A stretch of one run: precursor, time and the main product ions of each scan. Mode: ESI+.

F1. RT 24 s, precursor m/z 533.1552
362.097	999
272.065	402
191.039	380
353.092	354
263.060	246
200.045	228
281.070	190
182.034	170
321.049	164
344.085	125
279.040	119
261.027	95
381.072	58
363.099	55
242.059	52
332.087	52
251.057	37
219.018	35
161.030	31
363.064	31
354.088	28
323.082	27

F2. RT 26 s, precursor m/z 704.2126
365.105	999
362.096	220
163.060	103
366.110	69
325.112	40
353.091	38
145.049	32
204.087	25
272.065	23

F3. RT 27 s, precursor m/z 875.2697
362.097	999
533.151	110
363.099	93
533.654	45
353.093	44

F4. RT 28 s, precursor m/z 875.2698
362.097	999
533.152	139
363.099	94
353.091	72
533.656	55

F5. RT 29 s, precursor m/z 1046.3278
362.097	999
533.154	382
365.107	239
533.653	136
325.116	78
163.059	78
534.159	68
343.125	36
366.131	36
363.108	35
360.153	27
364.096	27
326.112	24
204.088	22

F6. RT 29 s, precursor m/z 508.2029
120.082	999
166.087	800
365.105	112
121.083	91
149.058	73
167.089	60
186.071	44
138.055	39
191.039	35
103.056	34
200.042	27
204.089	26
255.092	24
163.061	23
331.093	22

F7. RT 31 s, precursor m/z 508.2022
120.081	999
166.087	820
121.085	149
365.106	106
131.048	87
167.091	75
149.060	74
337.095	40
138.053	39
85.028	38
103.055	35
191.041	35
262.141	34
146.055	31
347.093	30
107.046	29
167.043	26
145.050	26
109.028	25
200.052	23
204.086	23
279.037	22

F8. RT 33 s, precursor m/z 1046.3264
362.097	999
533.153	385
365.106	243
533.651	147
325.112	127
363.104	80
163.061	72
534.155	63
343.124	52
535.143	27
366.111	24
353.091	24

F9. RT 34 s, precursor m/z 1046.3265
362.097	999
533.153	404
365.106	202
533.659	159
363.099	106
163.059	88
325.112	87
343.119	81
366.105	50
534.146	41
535.143	31
364.102	23

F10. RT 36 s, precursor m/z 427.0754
279.038	999
261.028	717
297.054	198
237.028	188
189.006	175
170.994	174
280.043	164
159.000	135
201.012	118
149.035	111
179.020	103
185.010	83
321.051	82
211.002	70
331.153	69
99.005	68
196.001	68
191.032	66
186.078	64
177.017	62
182.032	60
213.019	59

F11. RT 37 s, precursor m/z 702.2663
362.097	999
163.060	411
365.103	265
325.114	235
353.092	141
145.049	113
357.214	87
281.071	78
343.120	67
363.097	66
240.137	62
272.070	59
358.214	49
129.101	31
344.084	30
323.086	30
261.028	29
263.057	28
164.063	28
127.038	27
182.033	26
146.050	21

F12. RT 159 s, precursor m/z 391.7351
382.185	999
175.119	966
391.736	662
268.141	593
200.138	495
354.189	487
288.205	483
209.095	450
240.146	371
181.094	303
251.112	221
365.154	219
271.177	218
158.094	211
112.088	206
226.120	184
337.162	178
208.108	154
212.107	148
155.115	137
115.090	133
140.087	130

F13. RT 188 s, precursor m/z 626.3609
626.363	999
623.031	344
624.036	189
513.273	122
365.160	116
541.005	109
209.092	103
433.216	84
251.113	77
268.140	71
269.141	55
354.192	54
382.183	46
494.870	44
622.030	42
456.915	42
191.079	39
470.965	39
448.953	38
323.189	38
478.980	37
469.360	37

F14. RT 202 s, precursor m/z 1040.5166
1040.516	999
183.144	173
1036.515	156
197.130	134
138.053	128
580.222	124
1028.754	120
286.098	119
802.880	117
104.049	116
890.888	116
900.266	113
1035.730	113
1038.709	113
1038.930	111
422.802	109
864.150	108
566.227	104
858.050	100
157.134	99
750.988	98
870.847	95

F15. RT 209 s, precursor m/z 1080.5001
1080.507	999
1056.492	358
1056.016	321
890.114	316
133.061	271
1055.732	241
1056.278	239
1031.755	234
1076.483	225
1051.746	201
891.126	177
157.107	168
1056.779	165
104.055	136
1027.010	126
566.206	119
1055.499	114
264.100	113
1031.502	113
1032.029	112
183.150	111
848.459	110

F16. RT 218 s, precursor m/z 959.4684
286.177	999
211.145	187
183.150	183
287.180	170
189.123	69
171.115	57
858.907	39
143.119	38
887.932	34
184.153	33
858.658	31
859.161	30
385.245	29
631.353	26
217.083	25
830.892	24
763.103	24
859.663	24
830.385	24
805.621	23
858.409	23
212.146	23

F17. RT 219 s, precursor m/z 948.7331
228.173	999
211.143	378
183.148	330
229.173	216
433.208	148
357.173	133
788.371	125
230.177	121
373.183	121
328.238	107
858.659	89
942.661	84
212.152	83
411.149	82
614.261	80
130.063	78
912.739	78
564.278	76
673.314	76
310.211	76
385.137	74
858.927	72

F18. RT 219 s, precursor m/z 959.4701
286.177	999
183.148	351
211.145	331
287.180	167
189.122	115
859.402	69
385.246	56
858.413	56
809.907	55
888.409	51
184.153	47
169.172	46
888.683	44
274.204	41
751.361	38
836.873	37
758.349	36
905.448	36
288.183	35
543.585	35
941.691	33
770.070	33

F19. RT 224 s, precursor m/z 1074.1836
286.175	999
211.144	259
287.179	170
183.158	62
979.124	54
768.993	49
939.779	45
978.778	38
401.245	36
940.102	34
940.448	33
902.070	33
896.408	32
1011.145	32
897.073	31
686.390	31
775.344	31
853.659	29
142.086	28
959.439	28
1011.795	27
184.131	26

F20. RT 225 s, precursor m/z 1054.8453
228.171	999
211.145	272
183.148	168
229.177	155
979.469	103
896.064	97
845.716	83
184.150	82
401.238	73
244.091	67
282.224	66
197.124	63
1051.095	60
902.075	59
500.302	55
838.218	55
600.794	55
761.329	55
211.036	51
979.817	51
327.230	50
738.020	49

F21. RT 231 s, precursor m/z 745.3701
286.177	999
211.146	543
183.150	461
189.121	179
346.119	165
369.037	129
258.109	127
668.763	109
717.332	106
355.042	105
552.683	103
189.086	90
527.172	90
214.084	87
725.315	87
314.014	85
211.107	81
647.479	81
319.125	80
633.241	80
312.081	77
102.057	75

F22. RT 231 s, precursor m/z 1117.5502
286.175	999
975.461	481
183.150	191
287.187	181
1117.552	149
211.146	146
859.371	137
974.969	123
385.246	122
974.489	113
965.967	112
859.876	97
687.417	78
189.128	74
355.049	73
851.873	72
925.446	70
386.244	70
184.151	69
766.359	67
303.176	64
527.182	64

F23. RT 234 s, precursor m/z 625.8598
623.033	999
622.032	287
624.031	210
541.012	121
351.966	95
540.003	87
453.254	83
186.966	69
552.308	67
477.997	65
331.967	62
328.856	57
115.088	55
233.131	54
559.017	53
413.975	51
211.145	50
116.068	49
292.937	49
212.146	48
234.132	48
335.880	48

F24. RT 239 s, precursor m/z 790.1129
244.166	999
790.110	946
582.359	770
507.222	726
226.120	586
753.438	529
640.367	478
217.133	340
339.202	296
245.131	283
484.793	277
583.360	269
444.239	249
612.365	248
725.448	239
640.881	216
641.366	210
129.103	202
296.172	191
732.336	186
226.155	184
770.470	180

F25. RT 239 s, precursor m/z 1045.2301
372.151	999
862.477	934
485.232	931
243.109	806
280.167	702
572.328	697
784.939	641
426.232	604
298.177	465
448.230	441
598.320	430
783.406	430
729.404	427
740.373	404
687.385	401
205.119	394
711.400	393
169.135	385
863.476	369
691.360	363
415.256	356
701.375	340

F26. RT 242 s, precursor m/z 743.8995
268.130	999
286.143	725
582.357	415
507.224	344
244.169	336
185.092	334
339.201	320
157.097	303
371.225	254
226.119	253
381.212	247
544.785	237
399.221	236
269.129	198
245.129	186
508.226	179
287.145	172
732.329	172
294.178	166
341.144	160
392.196	140
242.113	135

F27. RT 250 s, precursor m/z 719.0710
244.165	999
203.121	905
582.365	893
226.120	845
155.120	693
507.225	668
544.789	607
197.129	561
545.294	417
217.133	410
169.134	390
129.103	353
242.188	335
583.365	324
218.138	319
231.117	271
525.338	211
245.130	210
508.233	208
339.198	204
458.276	185
329.222	183

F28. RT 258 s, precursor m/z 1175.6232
366.141	999
204.088	531
168.064	399
138.056	347
186.078	342
367.143	166
495.291	110
169.071	108
296.191	86
407.171	79
126.065	75
169.131	74
205.090	64
424.259	63
144.070	62
853.681	58
469.288	55
326.217	52
510.309	52
365.101	51
608.381	51
265.148	51

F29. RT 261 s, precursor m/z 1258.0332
299.171	999
228.136	769
1258.035	674
412.261	617
525.340	516
1143.657	344
862.478	317
384.262	258
313.185	220
638.420	215
1144.667	187
863.468	166
415.256	164
1102.116	164
366.135	157
784.946	150
413.258	146
740.368	144
786.438	142
666.354	136
933.519	136
298.221	124

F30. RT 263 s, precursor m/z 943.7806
299.172	999
228.135	694
205.119	539
729.399	421
334.191	406
280.161	323
862.474	311
412.252	294
426.260	294
169.133	264
211.143	252
110.073	231
379.175	228
573.337	228
298.214	227
282.184	225
526.333	221
426.237	203
413.257	200
230.111	197
448.212	197
581.283	196

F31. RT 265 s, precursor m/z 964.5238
226.118	999
964.520	920
339.204	846
906.480	619
507.221	573
454.264	504
906.984	333
245.131	313
907.488	291
850.452	272
732.336	267
960.475	230
846.425	218
169.133	214
656.375	204
850.940	201
328.172	199
835.943	191
116.072	190
197.126	188
441.252	184
527.316	182

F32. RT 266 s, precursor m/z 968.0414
729.407	999
169.134	938
280.166	930
721.456	929
522.792	907
197.130	899
226.119	864
183.148	846
495.291	797
763.408	717
365.205	713
136.075	710
298.177	674
426.237	648
252.110	646
523.292	631
211.143	575
603.845	550
603.345	538
448.229	526
325.190	512
509.308	510

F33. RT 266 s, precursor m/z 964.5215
339.201	999
226.120	877
507.226	615
964.520	601
454.264	559
522.795	459
169.135	422
328.168	392
197.129	391
280.165	379
906.489	362
729.397	349
211.144	345
608.370	330
183.149	326
763.404	321
508.223	319
906.987	311
732.341	298
198.123	275
656.400	274
603.343	267

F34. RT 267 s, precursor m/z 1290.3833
1290.386	999
509.311	283
495.291	241
721.461	238
197.128	218
325.190	202
396.220	202
622.395	198
204.089	195
608.378	194
169.132	172
138.054	157
296.192	153
567.281	141
722.473	137
764.403	136
496.307	125
1118.648	120
430.233	116
424.258	115
834.537	102
510.315	100

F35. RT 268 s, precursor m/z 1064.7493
366.139	999
204.089	840
138.055	657
168.066	574
186.076	343
310.216	263
126.057	210
354.176	186
226.117	169
367.142	168
205.091	165
213.159	152
252.111	132
185.164	124
453.240	123
423.295	113
205.116	111
553.314	102
230.117	99
564.305	98
552.319	97
844.474	97

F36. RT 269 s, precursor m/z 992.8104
572.329	999
280.167	743
426.233	721
205.116	700
862.475	697
603.350	599
183.149	595
608.376	526
729.404	478
396.228	475
408.223	473
325.191	469
495.294	469
572.831	466
509.309	453
230.114	428
197.127	411
298.173	396
784.948	383
603.847	369
622.389	365
939.532	365

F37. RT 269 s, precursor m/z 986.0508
197.131	999
325.189	725
169.135	707
396.219	604
523.301	593
211.143	561
509.311	501
763.407	493
622.394	482
740.372	447
280.167	422
426.249	403
183.148	386
567.291	381
735.412	371
427.232	353
230.118	352
448.225	320
101.074	318
282.182	316
679.413	316
522.790	276

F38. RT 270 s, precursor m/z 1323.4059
1323.413	999
495.294	177
197.128	173
608.375	144
325.187	141
424.258	124
862.483	113
509.312	112
396.230	99
169.134	96
721.462	88
666.356	83
1200.657	78
415.257	71
200.102	70
834.545	69
496.301	65
467.299	64
609.391	64
1143.641	60
1144.671	52
448.234	51

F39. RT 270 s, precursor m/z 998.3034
998.301	999
169.133	845
197.128	810
205.118	603
396.224	559
721.462	528
183.148	507
211.144	493
280.165	487
603.346	485
325.187	477
136.076	415
424.256	382
495.296	381
298.174	379
448.230	363
608.376	360
729.408	343
862.474	336
863.471	332
282.182	319
572.329	310

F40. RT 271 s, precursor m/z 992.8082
280.166	999
197.129	959
169.134	958
205.118	937
426.234	860
572.328	850
862.477	746
298.177	719
729.403	709
183.148	704
603.346	671
495.294	659
572.831	659
136.075	628
325.188	623
282.181	612
230.113	583
721.461	579
608.376	576
448.230	559
863.478	558
211.144	542

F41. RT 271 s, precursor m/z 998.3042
197.129	999
998.310	813
169.133	789
280.164	657
325.186	631
603.350	573
572.329	503
729.398	483
183.148	482
205.117	458
603.843	452
495.291	429
608.377	415
396.225	400
424.251	400
448.229	397
464.228	393
211.144	388
721.457	379
296.197	364
298.181	343
622.392	342

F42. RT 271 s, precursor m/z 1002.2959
197.129	999
1002.301	687
169.133	632
509.307	554
325.186	550
183.149	511
366.141	439
396.225	435
721.462	415
204.086	410
998.811	407
998.292	391
999.046	339
608.375	330
862.480	323
211.143	279
205.117	276
252.111	276
998.550	268
415.257	259
448.231	256
186.081	247

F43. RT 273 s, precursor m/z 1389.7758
310.214	999
1389.779	759
213.161	529
211.145	490
423.300	487
453.245	453
183.148	445
354.177	364
552.313	313
226.117	292
185.165	287
1336.752	248
311.215	242
1336.988	239
395.300	216
763.406	211
1044.573	201
1336.248	200
1336.487	186
454.244	172
553.315	149
424.302	129

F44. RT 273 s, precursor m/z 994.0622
572.326	999
298.174	917
325.187	887
183.149	876
280.164	853
396.223	827
205.116	823
608.378	816
426.233	798
729.404	749
197.129	740
721.459	707
230.114	695
169.134	691
603.349	689
448.233	680
495.292	664
862.475	663
282.180	646
572.825	546
211.142	538
519.266	510

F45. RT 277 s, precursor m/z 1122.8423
226.118	999
211.145	649
410.240	586
183.150	427
566.330	417
367.237	377
268.165	375
453.245	353
578.298	347
1037.550	335
318.147	324
473.241	321
1038.055	320
233.129	278
465.214	271
245.128	266
411.241	248
340.167	245
1038.553	235
437.218	230
889.557	220
344.197	216

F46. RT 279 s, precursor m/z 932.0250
211.144	999
932.026	831
226.118	709
183.149	692
507.224	649
640.371	639
753.452	491
326.208	472
226.154	425
640.885	406
631.378	403
484.785	384
199.112	372
116.070	369
245.131	367
754.443	360
110.074	356
217.134	348
845.419	294
129.101	290
881.537	290
641.367	272

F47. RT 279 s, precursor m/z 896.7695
226.119	999
183.150	527
211.144	504
268.165	412
198.124	379
245.129	347
340.163	339
410.238	333
318.146	326
169.097	313
217.134	295
453.247	292
367.236	275
566.332	251
136.075	245
473.240	245
227.106	242
282.184	237
692.374	212
436.255	197
480.319	195
578.298	195

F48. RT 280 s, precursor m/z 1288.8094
226.118	999
211.144	774
453.244	770
183.148	759
268.165	689
1136.110	639
566.332	617
410.242	611
367.233	565
233.129	512
1136.616	485
169.096	470
473.238	451
1165.129	421
318.142	388
1135.606	367
1038.555	352
1164.108	346
636.303	339
465.207	334
578.290	331
480.315	324

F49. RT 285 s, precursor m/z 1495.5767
255.173	999
227.176	709
552.315	687
183.149	650
436.243	641
354.178	583
226.118	568
311.197	560
321.181	490
352.223	461
339.195	456
453.243	435
293.188	353
211.143	334
1143.648	303
291.173	294
1495.566	281
217.132	280
553.315	276
332.159	270
136.076	262
549.329	253

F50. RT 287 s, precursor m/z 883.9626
226.119	999
211.144	497
183.148	490
268.167	284
282.182	272
367.233	266
245.127	252
340.164	252
217.135	238
473.236	221
227.102	211
410.240	207
198.124	198
169.097	189
453.247	183
318.145	180
136.076	180
115.086	166
233.129	163
480.311	163
261.126	160
677.398	158

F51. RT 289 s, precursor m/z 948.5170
286.139	999
268.131	734
381.213	529
948.510	523
399.223	488
185.093	401
507.221	385
226.118	358
326.205	343
371.228	310
183.150	303
211.144	284
217.134	253
269.133	180
353.214	175
242.111	164
355.198	140
392.198	131
245.134	128
157.096	125
845.411	122
287.140	118

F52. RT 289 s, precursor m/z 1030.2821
226.121	999
211.145	862
453.245	585
578.298	581
245.131	562
169.096	432
465.216	421
889.545	420
367.234	409
473.237	403
974.007	400
437.218	394
776.462	368
340.161	364
217.134	350
282.178	328
344.195	328
261.122	322
410.238	315
120.080	311
675.348	270
136.075	269

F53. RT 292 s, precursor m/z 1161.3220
226.118	999
183.149	567
410.241	479
211.144	440
245.129	437
268.166	416
367.234	382
473.240	379
453.246	359
619.821	335
340.161	295
889.546	290
566.329	288
578.302	288
315.202	262
318.142	260
437.218	247
465.209	245
620.828	243
436.254	240
299.206	237
340.182	234

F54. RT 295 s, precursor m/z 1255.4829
226.120	999
619.824	550
410.240	527
1238.640	519
367.235	497
578.296	483
211.143	478
473.239	459
315.200	455
566.330	454
340.161	444
318.143	430
183.150	428
268.165	369
245.131	362
169.096	347
437.220	320
1013.525	310
890.546	294
683.374	265
677.407	263
717.879	262

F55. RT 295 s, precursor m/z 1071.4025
226.118	999
183.148	483
211.142	406
473.244	343
965.101	336
244.164	268
217.133	260
268.169	254
324.226	253
318.143	250
584.806	247
436.254	215
410.241	208
245.128	204
261.122	190
584.301	187
366.139	183
198.126	173
942.497	172
943.496	170
227.105	165
890.092	163

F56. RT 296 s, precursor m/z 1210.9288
687.377	999
226.119	870
687.879	722
469.274	367
511.286	362
183.149	317
244.169	308
436.252	295
688.382	264
327.165	204
323.171	202
309.159	187
946.539	184
598.306	182
437.259	170
470.243	169
440.248	163
624.368	160
204.084	158
697.378	155
855.997	145
245.170	123

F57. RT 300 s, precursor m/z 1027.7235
226.119	999
687.382	466
183.149	442
687.883	434
436.255	377
211.145	371
469.279	309
598.298	297
323.173	286
198.125	256
257.122	241
511.289	240
624.376	240
244.163	235
204.086	201
688.380	196
697.371	190
327.166	190
507.222	189
366.138	186
422.236	185
533.309	183

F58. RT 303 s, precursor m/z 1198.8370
226.118	999
687.380	635
687.883	552
436.253	547
211.143	374
469.277	274
688.377	264
624.359	259
323.171	251
183.151	250
511.285	241
422.240	221
198.122	214
410.237	212
640.376	202
244.166	198
1059.618	186
440.248	185
598.297	184
1060.623	180
327.169	168
947.530	160

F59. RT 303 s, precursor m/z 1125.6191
226.119	999
341.182	704
436.253	344
211.140	323
887.473	272
227.123	265
323.175	259
183.149	246
244.127	220
905.482	200
624.367	195
101.069	159
327.163	154
470.237	152
533.307	148
129.103	142
309.152	138
535.318	136
342.188	136
507.227	126
226.159	124
640.367	123

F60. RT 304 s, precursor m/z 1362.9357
226.118	999
211.143	620
436.254	497
410.238	491
268.167	469
367.237	455
169.097	413
453.243	407
323.168	393
183.148	322
245.126	291
309.161	280
624.374	280
340.161	270
408.261	268
1143.654	247
480.324	241
511.284	238
318.150	235
598.298	230
572.324	228
473.240	215

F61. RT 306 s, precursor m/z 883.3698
226.118	999
183.149	364
211.144	328
341.182	253
198.124	224
436.259	205
323.172	162
245.129	131
624.368	125
507.218	121
327.171	120
470.238	114
339.202	112
217.136	110
342.185	109
598.298	108
227.117	107
115.088	104
511.286	97
640.374	96
226.152	91
110.070	91

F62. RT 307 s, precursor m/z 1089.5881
226.118	999
183.148	580
211.146	434
436.254	281
198.125	264
323.170	232
453.245	214
381.212	193
268.129	182
862.471	163
327.167	152
399.229	152
624.366	151
408.260	148
507.220	143
598.301	138
511.282	129
1060.600	123
217.136	121
169.134	119
354.179	119
286.138	118

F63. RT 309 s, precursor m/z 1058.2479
226.119	999
203.122	446
183.149	432
211.144	350
155.118	332
436.254	288
197.128	257
354.176	246
323.172	235
169.133	219
598.301	203
198.125	196
624.369	191
327.164	190
511.288	184
507.224	178
453.249	177
226.154	171
339.204	167
110.073	160
836.522	152
309.154	150

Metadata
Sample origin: Homo sapiens
Instrument: maXis
Material: breast milk
Method: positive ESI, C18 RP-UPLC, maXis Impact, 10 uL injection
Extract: methanol-water (4:1)
Clinical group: healthy
Accession: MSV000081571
